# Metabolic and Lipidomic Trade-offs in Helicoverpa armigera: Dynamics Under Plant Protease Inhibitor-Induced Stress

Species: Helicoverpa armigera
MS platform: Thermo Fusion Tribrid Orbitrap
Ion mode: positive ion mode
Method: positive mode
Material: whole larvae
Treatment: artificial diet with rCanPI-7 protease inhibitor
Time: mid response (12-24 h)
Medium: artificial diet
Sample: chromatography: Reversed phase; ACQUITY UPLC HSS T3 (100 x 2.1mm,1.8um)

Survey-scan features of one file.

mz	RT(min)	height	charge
514.221	1.73	8.9e4	-
1114.613	1.73	8.7e4	-
659.339	1.73	7.5e4	-
559.277	1.73	7.3e4	-
476.294	1.76	2.6e5	-
419.238	1.76	2.5e5	1
1039.594	1.76	2.4e5	1
943.573	1.76	1.9e5	-
872.537	1.76	1.2e5	-
561.278	1.76	1.2e5	-
984.517	1.76	1.1e5	-
476.300	1.76	1.1e5	-
681.479	1.76	7.1e4	-
609.293	1.76	6.5e4	-
786.596	1.76	4.9e4	-
476.237	1.76	4.9e4	-
484.230	1.79	1.2e6	1
422.324	1.79	5.8e5	1
478.386	1.79	5.0e5	1
1065.534	1.79	1.2e5	-
786.521	1.79	1.0e5	-
277.178	1.79	7.3e4	-
995.505	1.79	6.3e4	-
946.583	1.79	6.1e4	-
546.267	1.79	5.7e4	-
429.270	1.82	7.5e5	1
490.287	1.82	6.7e5	1
339.248	1.82	4.8e5	1
445.244	1.82	2.6e5	1
566.243	1.82	2.3e5	-
806.547	1.82	2.1e5	1
426.258	1.82	1.2e5	-
293.173	1.82	8.2e4	-
329.246	1.82	7.6e4	-
845.532	1.82	6.7e4	-
467.299	1.82	6.4e4	-
437.371	1.82	5.9e4	-
544.277	1.82	4.8e4	-
445.233	1.82	4.3e4	-
480.305	1.85	1.1e6	1
360.241	1.85	4.8e5	1
395.228	1.85	3.6e5	1
344.314	1.85	3.1e5	1
520.238	1.85	2.8e5	1
371.324	1.85	2.3e5	1
846.544	1.85	2.1e5	1
328.319	1.85	2.0e5	1
504.269	1.85	2.0e5	1
528.302	1.85	1.7e5	1
896.569	1.85	1.2e5	-
464.274	1.85	1.2e5	1
1041.510	1.85	1.2e5	-
502.288	1.85	1.0e5	-
455.334	1.85	8.4e4	-
868.526	1.85	7.9e4	1
393.306	1.85	7.3e4	-
600.374	1.85	6.9e4	-
832.540	1.85	5.5e4	-
477.315	1.85	4.6e4	-
1063.492	1.85	4.4e4	-
630.384	1.85	4.3e4	-
309.240	1.88	5.5e5	1
509.284	1.88	4.9e5	1
344.277	1.88	3.7e5	1
458.263	1.88	3.0e5	1
358.329	1.88	2.6e5	1
491.274	1.88	1.9e5	1
608.290	1.88	1.7e5	-
408.392	1.88	1.7e5	1
588.225	1.88	1.6e5	1
395.274	1.88	1.3e5	1
531.266	1.88	1.1e5	-
384.308	1.88	9.1e4	-
340.246	1.88	8.0e4	-
1038.556	1.88	7.7e4	-
638.363	1.88	6.0e4	-
878.542	1.88	6.0e4	1
842.513	1.88	5.5e4	-
826.517	1.88	4.8e4	-
326.267	1.88	4.3e4	-
391.254	1.91	1.7e5	1
862.539	1.91	1.2e5	1
473.264	1.91	1.0e5	-
340.228	1.91	6.3e4	-
506.285	1.91	6.2e4	-
708.485	1.91	5.5e4	-
298.272	1.91	5.3e4	-
717.451	1.91	4.8e4	-
411.248	1.91	4.7e4	-
644.491	1.91	4.5e4	-
380.335	1.91	4.2e4	-
614.480	1.91	4.1e4	-
369.272	1.95	6.7e5	1
316.283	1.95	6.2e5	1
267.170	1.95	1.8e5	-
830.548	1.95	1.1e5	1
468.386	1.95	1.0e5	-
395.288	1.95	7.8e4	-
656.212	1.95	7.2e4	-
567.247	1.95	6.9e4	-
424.360	1.95	6.7e4	-
415.314	1.95	6.5e4	-
664.455	1.95	6.1e4	1
425.193	1.95	6.0e4	-
280.262	1.95	5.4e4	-
465.140	1.95	4.5e4	-
409.232	1.98	8.6e5	1
318.298	1.98	7.6e5	1
532.277	1.98	5.2e5	1
812.537	1.98	3.1e5	1
442.220	1.98	1.0e5	1
330.298	1.98	9.2e4	-
969.589	1.98	8.2e4	1
360.272	1.98	8.1e4	-
620.433	1.98	7.5e4	1
476.310	1.98	7.1e4	-
381.201	1.98	6.3e4	-
584.290	1.98	5.6e4	-
556.439	1.98	5.2e4	-
417.222	1.98	5.0e4	-
284.293	2.01	1.2e6	1
371.277	2.01	3.2e5	1
537.300	2.01	1.1e5	1
494.342	2.01	1.0e5	-
834.521	2.01	9.7e4	1
828.534	2.01	8.2e4	1
608.316	2.01	7.4e4	-
494.304	2.01	7.3e4	-
512.413	2.01	6.9e4	-
553.274	2.01	5.9e4	-
409.191	2.01	5.8e4	-
533.839	2.01	5.0e4	-
499.249	2.01	4.5e4	-
494.294	2.01	4.2e4	-
395.240	2.01	4.0e4	-
452.274	2.04	6.8e5	1
416.334	2.04	2.3e5	1
327.251	2.04	1.6e5	1
810.521	2.04	1.4e5	1
341.204	2.04	1.4e5	-
360.345	2.04	1.3e5	-
415.279	2.04	1.1e5	-
576.407	2.04	9.2e4	-
269.246	2.04	8.9e4	-
532.345	2.04	7.9e4	-
474.257	2.04	7.1e4	-
328.355	2.04	6.6e4	-
388.303	2.04	5.6e4	-
528.407	2.04	4.5e4	-
316.330	2.04	4.5e4	-
550.311	2.04	4.3e4	-
423.273	2.04	4.3e4	-
301.139	2.07	8.4e5	1
365.206	2.07	5.1e5	1
333.180	2.07	4.5e5	1
282.277	2.07	3.5e5	1
313.272	2.07	2.7e5	1
317.113	2.07	2.1e5	1
279.157	2.07	1.9e5	-
573.300	2.07	1.9e5	1
611.425	2.07	1.3e5	1
437.346	2.07	1.3e5	-
318.326	2.07	1.2e5	-
259.204	2.07	1.1e5	-
640.342	2.07	1.1e5	1
532.381	2.07	7.2e4	-
339.188	2.07	6.8e4	-
555.351	2.07	6.4e4	-
292.233	2.07	5.2e4	-
360.309	2.07	4.8e4	-
311.256	2.10	1.1e6	-
367.222	2.10	6.2e5	1
454.290	2.10	5.1e5	1
488.261	2.10	4.2e5	1
296.228	2.10	3.2e5	-
374.324	2.10	1.6e5	1
595.357	2.10	1.3e5	1
340.282	2.10	1.2e5	1
484.381	2.10	5.2e4	-
874.569	2.10	4.6e4	-
418.304	2.10	4.5e4	-
502.314	2.13	9.1e5	-
314.340	2.13	4.5e5	-
498.280	2.13	3.7e5	-
329.266	2.13	3.5e5	1
293.246	2.13	3.0e5	1
405.270	2.13	2.3e5	1
288.920	2.13	6.7e4	-
504.318	2.13	5.0e4	-
428.371	2.16	3.3e5	-
544.336	2.16	2.7e5	-
325.235	2.19	9.1e5	-
354.334	2.19	6.7e5	-
386.324	2.19	3.4e5	-
1041.126	2.22	1.1e6	-
520.380	2.22	1.0e6	-
371.288	2.22	5.8e5	-
1064.657	2.22	4.4e5	-
604.289	2.22	3.9e5	-
995.603	2.22	3.9e5	-
